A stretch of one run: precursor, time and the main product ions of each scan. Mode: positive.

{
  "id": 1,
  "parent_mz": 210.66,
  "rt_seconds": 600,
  "peaks": [[90.67, 143], [122.90, 179], [148.79, 999], [166.88, 293], [175.28, 123], [182.74, 360], [191.80, 158], [192.61, 132], [194.22, 99], [208.70, 102], [210.77, 456]]
}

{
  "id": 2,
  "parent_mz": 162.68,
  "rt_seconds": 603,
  "peaks": [[80.84, 58], [100.76, 165], [104.70, 302], [106.74, 663], [116.99, 55], [118.40, 999], [128.36, 459], [129.37, 216], [130.53, 495], [131.75, 52], [134.83, 59], [143.96, 44], [144.97, 50], [148.12, 295], [152.37, 41], [162.84, 830]]
}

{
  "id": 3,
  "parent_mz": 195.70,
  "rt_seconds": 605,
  "peaks": [[132.42, 46], [162.45, 129], [163.60, 999], [166.78, 46], [176.37, 129], [177.77, 25], [179.91, 145], [181.20, 449]]
}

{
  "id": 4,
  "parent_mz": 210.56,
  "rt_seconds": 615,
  "peaks": [[112.43, 72], [136.52, 82], [140.64, 49], [148.86, 999], [163.63, 89], [166.74, 78], [173.71, 78], [177.76, 133], [178.98, 176], [182.98, 452], [191.66, 78], [192.51, 239], [194.68, 66], [195.49, 127], [196.34, 65], [208.50, 82]]
}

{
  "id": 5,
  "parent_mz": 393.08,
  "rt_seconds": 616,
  "peaks": [[112.29, 53], [148.87, 759], [150.01, 604], [151.09, 180], [153.30, 56], [165.93, 147], [166.66, 544], [167.65, 155], [258.25, 26], [260.34, 431], [261.40, 520], [262.48, 70], [268.81, 43], [277.85, 215], [278.75, 356], [279.63, 999], [280.73, 102], [374.41, 21]]
}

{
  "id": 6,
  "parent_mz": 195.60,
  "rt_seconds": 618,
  "peaks": [[88.85, 230], [138.68, 85], [162.64, 335], [163.62, 999], [166.53, 84], [172.56, 92], [176.72, 131], [180.17, 103], [180.94, 200], [181.57, 303], [185.01, 49], [195.62, 97]]
}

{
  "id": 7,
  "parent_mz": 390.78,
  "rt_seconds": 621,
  "peaks": [[112.55, 45], [148.86, 999], [166.66, 494], [258.76, 29], [259.88, 53], [260.50, 109], [277.70, 33], [278.62, 745]]
}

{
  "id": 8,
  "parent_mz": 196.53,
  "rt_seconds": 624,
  "peaks": [[71.67, 20], [112.82, 63], [154.71, 41], [163.64, 999], [164.68, 142], [168.57, 21], [178.91, 36], [181.36, 303], [186.64, 79], [196.65, 91]]
}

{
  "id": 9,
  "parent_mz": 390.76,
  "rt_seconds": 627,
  "peaks": [[112.46, 37], [148.84, 999], [166.60, 543], [260.28, 259], [278.61, 786]]
}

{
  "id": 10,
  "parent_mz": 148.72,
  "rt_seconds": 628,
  "peaks": [[72.70, 49], [103.35, 44], [112.21, 44], [115.79, 45], [116.55, 999], [120.70, 50], [129.80, 216], [130.69, 150], [131.32, 29], [134.40, 525], [148.84, 679]]
}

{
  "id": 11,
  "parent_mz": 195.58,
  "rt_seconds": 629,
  "peaks": [[88.63, 197], [119.94, 52], [132.70, 96], [161.30, 70], [162.74, 521], [163.65, 999], [166.67, 47], [176.69, 190], [178.55, 84], [180.65, 333], [181.40, 387], [193.77, 108], [195.97, 146]]
}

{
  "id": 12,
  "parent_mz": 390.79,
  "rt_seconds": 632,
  "peaks": [[112.61, 45], [148.19, 21], [148.88, 999], [166.64, 587], [260.35, 152], [278.63, 604]]
}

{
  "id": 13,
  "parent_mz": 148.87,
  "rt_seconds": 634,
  "peaks": [[74.92, 68], [101.63, 21], [116.49, 999], [120.66, 71], [129.60, 28], [130.66, 170], [132.77, 61], [134.37, 315], [139.68, 36], [148.74, 691]]
}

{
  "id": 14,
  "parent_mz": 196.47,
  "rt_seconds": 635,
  "peaks": [[112.58, 42], [162.90, 96], [163.67, 999], [168.80, 33], [176.39, 48], [178.01, 26], [178.83, 111], [181.43, 533], [185.58, 37], [194.74, 79]]
}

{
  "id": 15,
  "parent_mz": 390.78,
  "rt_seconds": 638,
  "peaks": [[148.87, 999], [162.96, 25], [166.58, 484], [259.26, 24], [260.35, 153], [277.73, 56], [278.66, 646]]
}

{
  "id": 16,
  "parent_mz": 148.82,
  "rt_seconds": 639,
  "peaks": [[42.52, 75], [92.77, 79], [102.21, 50], [104.83, 65], [112.56, 37], [114.96, 75], [115.78, 144], [116.57, 999], [120.72, 92], [129.86, 35], [130.48, 353], [131.13, 159], [132.31, 157], [133.81, 28], [134.55, 418], [138.49, 114], [148.87, 676]]
}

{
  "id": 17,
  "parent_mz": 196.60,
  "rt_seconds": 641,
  "peaks": [[104.34, 27], [112.98, 35], [159.63, 39], [160.62, 20], [162.87, 115], [163.65, 999], [164.62, 175], [168.83, 26], [178.87, 162], [180.22, 26], [181.31, 231], [182.30, 51], [183.49, 61], [196.84, 148]]
}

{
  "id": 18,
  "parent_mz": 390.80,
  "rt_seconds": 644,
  "peaks": [[112.49, 32], [148.86, 999], [166.63, 474], [260.34, 152], [278.08, 87], [278.69, 548]]
}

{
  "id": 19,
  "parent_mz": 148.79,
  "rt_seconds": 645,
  "peaks": [[72.79, 54], [92.86, 21], [101.86, 64], [106.69, 20], [115.48, 131], [116.53, 999], [120.68, 49], [129.93, 47], [130.75, 57], [134.49, 841], [148.79, 599]]
}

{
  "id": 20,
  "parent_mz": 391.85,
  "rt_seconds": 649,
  "peaks": [[111.95, 32], [112.73, 32], [148.89, 986], [166.71, 433], [180.63, 27], [259.53, 55], [260.46, 368], [278.65, 999]]
}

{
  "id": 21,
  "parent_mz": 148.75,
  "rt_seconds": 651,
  "peaks": [[58.83, 24], [72.36, 72], [102.63, 30], [115.79, 115], [116.57, 999], [120.81, 89], [129.76, 76], [130.86, 108], [134.58, 132], [138.59, 49], [148.88, 281]]
}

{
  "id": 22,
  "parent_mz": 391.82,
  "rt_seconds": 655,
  "peaks": [[112.64, 27], [148.88, 946], [149.97, 30], [166.62, 477], [258.91, 46], [260.30, 318], [277.80, 49], [278.63, 999], [279.68, 57]]
}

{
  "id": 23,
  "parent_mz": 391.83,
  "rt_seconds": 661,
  "peaks": [[112.50, 47], [148.89, 844], [166.70, 455], [259.11, 29], [260.32, 317], [261.47, 24], [277.31, 21], [278.61, 999]]
}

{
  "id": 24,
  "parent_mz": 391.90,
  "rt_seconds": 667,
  "peaks": [[112.52, 41], [148.91, 904], [149.98, 34], [166.64, 427], [259.59, 22], [260.38, 427], [277.41, 28], [278.66, 999], [279.65, 32]]
}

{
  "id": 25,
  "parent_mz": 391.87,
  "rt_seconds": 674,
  "peaks": [[112.16, 28], [112.79, 29], [148.89, 999], [166.02, 42], [166.68, 417], [259.05, 23], [259.84, 85], [260.46, 220], [277.55, 35], [278.62, 974], [279.59, 24]]
}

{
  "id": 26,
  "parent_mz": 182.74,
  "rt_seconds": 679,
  "peaks": [[126.57, 141], [154.66, 999], [164.78, 27], [182.75, 110]]
}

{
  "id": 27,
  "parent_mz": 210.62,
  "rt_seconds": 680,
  "peaks": [[116.33, 205], [141.13, 526], [148.68, 999], [163.54, 273], [164.84, 346], [165.85, 96], [167.17, 393], [177.13, 47], [181.28, 44], [195.31, 324], [198.30, 253], [199.86, 75], [210.78, 892]]
}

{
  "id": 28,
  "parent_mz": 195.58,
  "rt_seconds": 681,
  "peaks": [[88.17, 39], [123.85, 57], [132.60, 100], [134.96, 33], [150.76, 101], [159.41, 81], [161.03, 72], [162.80, 999], [163.59, 744], [166.70, 159], [176.77, 240], [177.78, 26], [179.12, 82], [180.41, 569], [181.55, 390], [195.98, 341]]
}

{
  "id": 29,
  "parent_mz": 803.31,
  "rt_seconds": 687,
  "peaks": [[300.48, 107], [412.92, 999], [731.36, 104], [801.75, 176]]
}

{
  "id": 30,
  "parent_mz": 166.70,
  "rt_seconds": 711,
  "peaks": [[104.75, 407], [119.90, 665], [120.77, 999], [130.77, 62], [132.68, 299], [133.84, 413], [134.61, 579], [147.61, 138], [148.54, 644], [149.43, 430], [151.72, 377], [152.52, 883], [166.61, 76]]
}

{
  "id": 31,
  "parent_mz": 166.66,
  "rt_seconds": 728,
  "peaks": [[74.73, 189], [92.94, 39], [104.77, 333], [106.90, 188], [119.86, 491], [131.00, 59], [133.48, 116], [134.73, 432], [147.18, 178], [148.71, 869], [149.80, 44], [150.61, 24], [151.82, 362], [152.47, 999], [154.12, 72], [166.79, 261]]
}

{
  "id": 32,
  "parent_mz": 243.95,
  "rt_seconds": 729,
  "peaks": [[108.99, 363], [140.90, 290], [147.64, 614], [190.98, 371], [197.15, 135], [204.54, 249], [212.96, 498], [226.54, 999], [235.92, 555], [244.10, 736]]
}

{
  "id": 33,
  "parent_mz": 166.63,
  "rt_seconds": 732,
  "peaks": [[98.94, 155], [104.69, 377], [119.56, 624], [130.61, 120], [133.61, 283], [134.51, 851], [136.59, 191], [138.50, 319], [148.78, 999], [152.30, 362], [166.58, 375]]
}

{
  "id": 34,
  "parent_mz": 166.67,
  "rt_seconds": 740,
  "peaks": [[104.47, 193], [106.02, 73], [120.04, 443], [120.77, 60], [133.89, 155], [134.65, 406], [137.19, 55], [138.46, 298], [147.91, 122], [148.78, 327], [149.63, 89], [152.45, 999], [157.55, 102], [166.73, 408]]
}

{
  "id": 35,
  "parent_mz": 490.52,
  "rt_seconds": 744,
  "peaks": [[228.88, 123], [247.59, 136], [248.40, 105], [266.64, 819], [282.72, 110], [297.71, 194], [360.15, 97], [368.43, 226], [378.54, 999], [384.04, 44], [409.59, 85], [410.78, 521], [417.61, 180], [447.06, 54], [455.00, 55], [472.59, 114], [480.66, 72], [485.26, 57]]
}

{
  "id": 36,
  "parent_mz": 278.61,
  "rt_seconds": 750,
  "peaks": [[148.86, 739], [166.65, 340], [194.90, 35], [204.41, 999], [216.72, 83], [221.76, 190], [222.39, 97], [245.38, 160], [246.79, 398], [250.28, 96], [260.12, 289], [260.80, 37], [271.52, 122], [274.36, 32]]
}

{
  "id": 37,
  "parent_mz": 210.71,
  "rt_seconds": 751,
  "peaks": [[70.51, 70], [84.70, 64], [116.75, 87], [121.54, 40], [140.39, 85], [148.87, 999], [152.69, 45], [164.59, 253], [166.81, 278], [177.64, 83], [181.06, 76], [182.92, 337], [194.65, 68], [196.41, 162], [198.80, 78], [211.04, 92]]
}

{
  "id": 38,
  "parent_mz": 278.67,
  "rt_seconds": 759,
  "peaks": [[148.84, 607], [166.68, 470], [172.53, 72], [202.06, 80], [203.71, 101], [204.50, 999], [216.71, 84], [222.80, 105], [249.75, 91], [250.50, 37], [260.63, 80], [264.53, 599]]
}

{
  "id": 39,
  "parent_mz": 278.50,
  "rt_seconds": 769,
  "peaks": [[148.93, 562], [166.56, 72], [172.62, 109], [187.92, 158], [188.59, 107], [204.42, 999], [232.06, 202], [243.96, 101], [260.49, 109], [262.41, 365], [263.22, 141], [268.75, 161], [270.49, 136], [276.55, 88]]
}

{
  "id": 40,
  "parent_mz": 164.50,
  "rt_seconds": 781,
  "peaks": [[66.71, 77], [88.55, 139], [107.79, 54], [117.62, 281], [118.50, 183], [119.51, 53], [122.75, 158], [128.01, 32], [131.59, 666], [132.66, 999], [133.64, 346], [137.49, 150], [145.98, 150], [146.95, 91], [149.65, 677], [150.41, 614]]
}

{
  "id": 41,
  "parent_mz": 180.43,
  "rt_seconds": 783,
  "peaks": [[105.56, 126], [122.62, 126], [124.93, 207], [134.74, 155], [148.49, 925], [149.79, 151], [162.79, 999], [165.57, 321], [166.41, 116]]
}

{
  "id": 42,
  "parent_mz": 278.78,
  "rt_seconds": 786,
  "peaks": [[148.69, 644], [165.35, 73], [166.67, 283], [197.78, 121], [204.51, 999], [222.61, 62], [246.16, 124], [250.52, 416], [261.56, 146], [264.58, 162], [268.35, 314], [271.40, 103], [278.86, 162]]
}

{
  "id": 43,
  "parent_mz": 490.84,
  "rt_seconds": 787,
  "peaks": [[204.73, 31], [247.75, 55], [262.69, 30], [266.55, 566], [284.03, 93], [377.70, 23], [378.83, 999], [382.07, 36], [410.29, 33], [429.13, 22], [443.90, 69], [472.97, 78]]
}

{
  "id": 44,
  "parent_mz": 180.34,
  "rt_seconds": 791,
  "peaks": [[98.56, 80], [104.71, 521], [122.82, 293], [134.48, 88], [140.35, 246], [147.32, 25], [162.71, 999], [164.99, 70], [178.19, 47]]
}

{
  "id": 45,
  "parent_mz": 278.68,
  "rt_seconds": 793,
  "peaks": [[116.66, 196], [122.88, 134], [148.87, 210], [166.77, 619], [204.43, 999], [232.82, 37], [244.40, 312], [246.86, 285], [248.53, 21], [249.64, 272], [255.62, 195], [260.60, 225], [263.54, 339], [264.46, 231], [279.04, 176]]
}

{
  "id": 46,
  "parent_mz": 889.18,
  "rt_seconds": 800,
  "peaks": [[382.95, 324], [398.34, 22], [416.58, 29], [626.36, 54], [627.03, 999], [660.93, 136], [790.54, 30], [871.14, 102]]
}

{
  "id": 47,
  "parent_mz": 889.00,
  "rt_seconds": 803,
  "peaks": [[302.02, 35], [343.83, 22], [382.90, 362], [572.54, 21], [604.21, 35], [627.07, 999], [633.18, 47], [661.09, 149], [731.74, 31], [741.75, 24], [839.65, 31], [871.29, 31]]
}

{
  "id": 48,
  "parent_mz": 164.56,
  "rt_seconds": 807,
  "peaks": [[104.90, 62], [106.70, 71], [108.92, 96], [118.82, 323], [119.50, 87], [131.73, 186], [132.61, 999], [133.41, 151], [136.53, 98], [145.56, 226], [149.52, 534], [150.21, 565], [164.76, 812]]
}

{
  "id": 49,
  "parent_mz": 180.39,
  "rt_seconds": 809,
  "peaks": [[104.80, 313], [113.85, 167], [122.74, 111], [124.10, 37], [134.65, 105], [136.54, 104], [148.46, 298], [150.46, 173], [162.69, 999], [165.14, 111]]
}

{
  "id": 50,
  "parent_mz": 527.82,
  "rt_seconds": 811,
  "peaks": [[275.93, 805], [365.11, 999], [445.86, 371], [454.66, 195], [461.93, 605], [465.83, 89], [466.57, 252], [493.08, 358], [493.91, 629], [496.20, 464], [506.49, 798], [508.99, 141], [518.42, 299], [528.03, 394]]
}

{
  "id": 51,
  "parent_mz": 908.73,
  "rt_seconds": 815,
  "peaks": [[284.40, 153], [286.50, 112], [298.22, 238], [324.90, 321], [343.09, 180], [354.83, 288], [356.84, 255], [358.25, 512], [359.35, 550], [360.54, 193], [361.68, 110], [372.47, 207], [428.73, 999], [429.76, 879], [430.63, 814], [502.79, 114], [578.53, 156], [876.50, 163]]
}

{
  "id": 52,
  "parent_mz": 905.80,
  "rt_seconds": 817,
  "peaks": [[268.76, 114], [280.99, 141], [284.53, 171], [294.76, 52], [297.59, 83], [298.55, 222], [324.84, 89], [340.51, 116], [341.14, 78], [354.70, 188], [358.14, 606], [371.71, 125], [372.57, 112], [428.69, 999], [460.10, 106], [695.78, 57], [830.44, 56], [878.37, 64]]
}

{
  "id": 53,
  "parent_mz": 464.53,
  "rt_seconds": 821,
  "peaks": [[140.57, 95], [302.20, 59], [325.15, 315], [351.32, 91], [352.62, 102], [358.56, 145], [366.26, 305], [375.90, 185], [407.38, 818], [408.26, 999], [416.65, 29], [435.63, 90], [443.63, 86], [446.77, 33], [456.13, 143], [459.43, 159]]
}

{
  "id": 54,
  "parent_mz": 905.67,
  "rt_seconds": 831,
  "peaks": [[280.74, 92], [298.00, 37], [298.64, 60], [311.89, 45], [324.81, 92], [340.86, 87], [341.53, 37], [342.39, 112], [354.70, 529], [356.71, 43], [358.33, 487], [372.48, 179], [428.76, 999], [502.42, 59], [563.27, 37], [575.72, 36], [629.93, 53], [843.20, 40]]
}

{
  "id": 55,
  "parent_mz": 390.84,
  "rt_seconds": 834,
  "peaks": [[112.56, 32], [148.84, 999], [149.46, 23], [162.83, 21], [166.69, 525], [259.03, 22], [259.83, 25], [260.44, 204], [277.43, 29], [278.63, 713]]
}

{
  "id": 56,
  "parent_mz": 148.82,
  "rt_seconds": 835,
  "peaks": [[72.83, 46], [115.33, 38], [116.55, 999], [129.67, 31], [130.80, 63], [133.97, 106], [134.59, 99], [138.66, 29], [146.33, 42], [148.82, 373]]
}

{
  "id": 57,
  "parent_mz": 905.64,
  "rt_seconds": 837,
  "peaks": [[284.74, 34], [298.29, 246], [325.04, 158], [340.82, 148], [354.74, 338], [358.28, 748], [368.57, 69], [372.55, 35], [414.37, 87], [428.74, 999], [488.75, 36], [534.49, 52], [653.76, 51], [666.12, 54], [680.62, 62], [837.99, 34], [857.41, 84], [888.69, 34]]
}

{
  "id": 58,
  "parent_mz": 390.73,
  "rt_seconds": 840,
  "peaks": [[112.66, 21], [148.86, 999], [162.77, 25], [166.65, 474], [260.29, 202], [278.62, 642]]
}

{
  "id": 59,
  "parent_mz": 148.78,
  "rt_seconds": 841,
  "peaks": [[72.76, 22], [104.67, 45], [115.83, 25], [116.59, 999], [130.81, 50], [134.40, 129], [148.78, 467]]
}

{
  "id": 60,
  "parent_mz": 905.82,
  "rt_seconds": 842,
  "peaks": [[280.92, 44], [284.38, 66], [297.30, 43], [298.54, 86], [325.13, 81], [354.72, 208], [357.50, 114], [358.39, 342], [368.42, 59], [386.18, 76], [404.04, 55], [428.13, 58], [428.74, 999], [460.33, 54], [854.12, 42], [888.54, 44], [890.56, 87], [904.32, 49]]
}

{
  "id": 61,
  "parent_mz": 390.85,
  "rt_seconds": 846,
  "peaks": [[112.58, 32], [120.85, 22], [148.89, 999], [166.06, 38], [166.69, 468], [260.31, 183], [278.60, 672]]
}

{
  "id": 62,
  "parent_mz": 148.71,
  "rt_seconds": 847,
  "peaks": [[84.68, 23], [101.71, 32], [115.84, 111], [116.57, 999], [129.64, 50], [130.70, 74], [134.34, 263], [148.90, 246]]
}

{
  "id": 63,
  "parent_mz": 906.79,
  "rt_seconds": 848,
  "peaks": [[281.03, 35], [284.64, 29], [298.30, 135], [325.04, 79], [325.95, 34], [340.62, 50], [341.91, 44], [354.84, 318], [357.71, 92], [358.49, 348], [359.53, 104], [372.31, 54], [373.28, 73], [428.74, 999], [429.73, 148], [488.82, 53], [502.66, 36], [888.64, 44]]
}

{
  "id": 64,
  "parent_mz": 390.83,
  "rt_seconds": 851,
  "peaks": [[112.45, 32], [148.89, 999], [166.63, 575], [180.54, 23], [259.92, 72], [260.54, 84], [278.61, 873]]
}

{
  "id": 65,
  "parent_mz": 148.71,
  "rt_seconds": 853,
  "peaks": [[70.59, 43], [101.54, 58], [105.60, 47], [115.88, 103], [116.55, 999], [126.59, 27], [129.88, 73], [130.71, 24], [132.86, 85], [134.21, 444], [148.79, 467]]
}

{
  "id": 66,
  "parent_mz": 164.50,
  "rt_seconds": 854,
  "peaks": [[96.68, 191], [99.80, 137], [104.69, 217], [106.81, 326], [118.77, 48], [119.66, 132], [132.48, 999], [133.32, 210], [135.63, 120], [137.16, 243], [147.29, 119], [148.59, 443], [149.76, 816], [150.55, 306], [164.66, 580]]
}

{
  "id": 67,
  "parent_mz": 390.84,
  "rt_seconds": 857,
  "peaks": [[112.47, 55], [148.87, 999], [162.79, 21], [166.63, 500], [259.62, 53], [260.40, 140], [278.61, 629]]
}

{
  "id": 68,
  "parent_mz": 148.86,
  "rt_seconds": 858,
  "peaks": [[72.79, 21], [101.30, 30], [104.67, 46], [116.56, 999], [120.75, 38], [130.38, 48], [132.98, 83], [133.88, 35], [134.51, 264], [148.71, 306]]
}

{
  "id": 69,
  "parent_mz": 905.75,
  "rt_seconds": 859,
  "peaks": [[280.96, 156], [284.66, 84], [298.35, 85], [324.99, 369], [340.73, 134], [341.97, 122], [354.65, 393], [356.62, 61], [358.47, 712], [372.39, 94], [386.70, 96], [400.71, 113], [428.83, 999], [431.90, 54], [502.77, 115], [718.14, 68], [756.20, 91], [906.15, 64]]
}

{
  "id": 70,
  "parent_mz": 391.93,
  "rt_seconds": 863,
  "peaks": [[112.61, 48], [148.86, 980], [149.86, 41], [166.63, 493], [209.77, 33], [260.32, 400], [278.61, 999], [279.70, 37]]
}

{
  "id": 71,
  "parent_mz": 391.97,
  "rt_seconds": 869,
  "peaks": [[112.44, 56], [148.87, 999], [149.84, 58], [166.66, 441], [167.73, 34], [259.24, 26], [260.38, 325], [278.62, 995], [279.69, 59]]
}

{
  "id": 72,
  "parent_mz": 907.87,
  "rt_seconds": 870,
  "peaks": [[298.44, 148], [327.13, 87], [342.46, 123], [344.52, 71], [354.73, 454], [355.78, 237], [356.73, 128], [358.40, 699], [359.54, 336], [360.50, 163], [428.73, 999], [429.67, 998], [430.68, 358], [503.22, 68], [503.84, 119], [504.55, 77], [846.96, 97], [889.33, 142]]
}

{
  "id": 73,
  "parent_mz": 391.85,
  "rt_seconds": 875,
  "peaks": [[112.45, 34], [148.86, 908], [166.64, 381], [180.54, 21], [258.28, 24], [259.59, 91], [260.44, 223], [277.67, 26], [278.61, 999], [279.61, 25]]
}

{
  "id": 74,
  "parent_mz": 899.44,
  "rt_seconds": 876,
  "peaks": [[416.09, 60], [478.24, 154], [570.69, 243], [580.04, 124], [711.92, 652], [716.80, 64], [753.44, 490], [834.16, 329], [835.06, 216], [845.31, 288], [865.55, 293], [868.06, 218], [869.74, 171], [882.02, 253], [889.48, 999], [899.15, 446]]
}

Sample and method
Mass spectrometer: LCQ Advantage
Sample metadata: treatment: untreated; run type: medium control
Project: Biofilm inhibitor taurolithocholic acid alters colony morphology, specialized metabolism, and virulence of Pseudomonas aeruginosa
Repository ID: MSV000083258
